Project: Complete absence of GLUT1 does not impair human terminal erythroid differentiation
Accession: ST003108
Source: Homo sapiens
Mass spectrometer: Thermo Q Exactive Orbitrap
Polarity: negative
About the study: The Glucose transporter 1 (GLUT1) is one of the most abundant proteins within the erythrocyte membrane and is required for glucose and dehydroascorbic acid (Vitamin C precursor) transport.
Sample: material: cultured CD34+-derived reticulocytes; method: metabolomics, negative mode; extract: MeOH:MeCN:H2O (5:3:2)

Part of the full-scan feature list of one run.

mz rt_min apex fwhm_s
156.942 0.47 1.4e3 8
150.888 0.48 1.2e4 18
174.955 0.48 8.0e3 19
146.960 0.48 6.0e3 12
118.898 0.48 5.4e3 4
113.059 0.48 2.0e3 15
165.018 0.48 1.9e3 10
99.044 0.48 1.8e3 3
144.922 0.48 1.4e3 5
158.977 0.48 1.0e4 2
581.140 0.48 2.1e3 10
82.028 0.48 1.9e3 10
150.055 0.48 1.4e3 5
364.026 0.49 6.6e4 1
110.023 0.49 5.5e4 2
685.096 0.49 4.4e4 1
216.853 0.49 1.1e4 2
167.037 0.49 5.5e3 8
130.094 0.49 4.3e3 12
224.032 0.49 2.2e3 4
157.086 0.50 2.2e4 9
417.993 0.50 1.7e4 2
358.018 0.50 1.6e4 2
629.986 0.50 1.5e4 2
143.070 0.50 1.5e4 16
91.020 0.50 1.2e4 6
308.916 0.50 9.4e3 2
122.023 0.50 7.0e3 10
102.054 0.50 2.7e3 1
641.132 0.51 6.1e4 3
128.526 0.51 4.5e4 4
196.061 0.51 3.2e4 6
96.958 0.51 3.1e4 1
346.867 0.51 2.3e4 2
601.009 0.51 1.4e4 3
849.040 0.51 1.3e4 3
324.918 0.51 1.1e4 2
388.037 0.51 8.3e3 3
929.075 0.51 8.0e3 3
107.520 0.51 5.7e3 3
173.081 0.51 5.2e3 7
592.019 0.51 4.0e3 2
304.056 0.51 6.0e4 3
360.971 0.51 5.4e4 4
682.040 0.51 3.9e4 2
148.963 0.51 2.1e4 5
827.058 0.51 1.9e4 2
552.894 0.51 1.9e4 3
424.010 0.51 1.8e4 2
596.086 0.51 1.7e4 2
266.900 0.51 1.6e4 2
561.908 0.51 1.6e4 3
210.539 0.51 1.4e4 3
793.928 0.51 1.2e4 3
570.037 0.51 9.4e3 2
688.046 0.51 8.9e3 2
198.040 0.51 7.4e3 4
200.993 0.51 6.2e3 2
311.050 0.51 6.0e3 2
867.964 0.51 6.0e3 2
128.070 0.51 5.6e3 2
170.045 0.51 5.1e3 3
922.078 0.51 4.5e3 2
504.944 0.51 4.5e3 2
639.128 0.51 4.5e3 17
528.973 0.51 4.0e3 3
72.639 0.51 3.9e3 2
100.932 0.51 3.7e3 3
433.121 0.51 3.4e3 2
549.952 0.51 3.3e3 2
284.911 0.52 5.6e4 2
771.947 0.52 4.5e4 3
368.999 0.52 4.4e4 5
113.023 0.52 2.5e4 4
540.976 0.52 1.9e4 3
626.931 0.52 1.5e4 3
438.082 0.52 1.1e4 3
213.063 0.52 8.5e3 3
528.037 0.52 7.8e3 2
484.965 0.52 7.0e3 1
282.916 0.52 6.2e3 3
376.099 0.52 5.4e3 3
215.043 0.52 5.4e3 2
129.027 0.52 5.0e3 3
129.515 0.52 4.4e3 2
404.014 0.52 3.9e3 3
115.002 0.53 6.9e4 1
175.024 0.53 2.4e4 3
440.010 0.53 1.7e4 3
137.531 0.53 1.7e4 4
206.967 0.53 1.6e4 3
384.900 0.53 1.3e4 3
877.104 0.53 1.2e4 3
232.010 0.53 1.2e4 2
80.915 0.53 1.0e4 12
196.884 0.53 9.6e3 2
461.010 0.53 7.3e3 3
563.903 0.53 6.3e3 2
158.938 0.53 4.0e3 3
106.531 0.53 3.2e3 2
